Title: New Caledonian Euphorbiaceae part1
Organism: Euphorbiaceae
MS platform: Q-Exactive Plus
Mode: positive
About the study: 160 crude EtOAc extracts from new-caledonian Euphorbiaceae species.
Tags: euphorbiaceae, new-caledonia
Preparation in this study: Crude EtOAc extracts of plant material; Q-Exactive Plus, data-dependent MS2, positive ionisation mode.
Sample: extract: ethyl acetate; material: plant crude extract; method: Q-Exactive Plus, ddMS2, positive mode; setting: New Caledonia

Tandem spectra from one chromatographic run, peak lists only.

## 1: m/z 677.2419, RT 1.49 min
tall (> 50 %): [319.115]
medium (15–50 %): [287.089, 381.116]
short (≤ 15 %): [320.118, 382.120, 477.521]

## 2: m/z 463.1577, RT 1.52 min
tall (> 50 %): [205.047]
short (≤ 15 %): [206.051, 266.076, 463.157]

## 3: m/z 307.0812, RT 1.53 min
tall (> 50 %): [147.044, 161.060, 189.054, 201.054]
medium (15–50 %): [121.028, 133.065, 173.060, 177.055, 191.034, 199.075, 213.054, 215.070, 229.049, 243.065]
short (≤ 15 %): [181.065, 185.060, 187.039, 197.060]

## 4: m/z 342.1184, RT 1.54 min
tall (> 50 %): [161.059, 189.054, 201.054]
medium (15–50 %): [147.044, 191.034]
short (≤ 15 %): [65.924, 72.994, 79.022, 83.968, 112.120, 123.045, 133.065, 199.075, 215.069, 217.053, 229.049, 243.065]

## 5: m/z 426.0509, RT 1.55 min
tall (> 50 %): [246.993, 343.998]
medium (15–50 %): [64.003, 223.976, 237.956, 241.987, 314.993]
short (≤ 15 %): [70.894, 106.016, 217.989, 222.968, 247.997, 265.003, 275.169, 316.002, 334.014, 345.001, 394.907]

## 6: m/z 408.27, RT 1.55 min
tall (> 50 %): [407.263, 408.266]

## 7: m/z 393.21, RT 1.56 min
tall (> 50 %): [393.209]
medium (15–50 %): [266.184]
short (≤ 15 %): [57.070, 71.086, 149.023, 150.027, 151.029, 226.803, 230.091, 242.880, 247.952, 315.046, 355.336, 376.222, 377.205]

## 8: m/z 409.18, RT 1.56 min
tall (> 50 %): [409.183]
short (≤ 15 %): [64.020, 64.023, 203.053, 247.131]

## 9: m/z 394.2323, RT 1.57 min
tall (> 50 %): [394.231]
medium (15–50 %): [266.184]
short (≤ 15 %): [267.187, 376.220, 377.203]

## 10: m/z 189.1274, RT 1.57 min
tall (> 50 %): [171.117, 189.127]
medium (15–50 %): [119.086, 145.101, 147.117, 156.093, 159.117]
short (≤ 15 %): [64.919, 105.070, 133.065, 133.101, 143.085, 144.947, 147.080, 161.060, 161.132, 172.120, 174.104]

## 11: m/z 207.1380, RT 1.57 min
tall (> 50 %): [85.029, 123.117]
medium (15–50 %): [109.101, 147.117, 149.096, 207.138]
short (≤ 15 %): [81.070, 95.086, 105.070, 107.086, 119.086, 121.101, 123.081, 125.060, 145.101, 161.132, 184.969, 189.127]

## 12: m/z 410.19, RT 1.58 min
tall (> 50 %): [410.187]
short (≤ 15 %): [203.053, 247.130, 267.111, 309.126, 327.137, 335.140, 363.140]
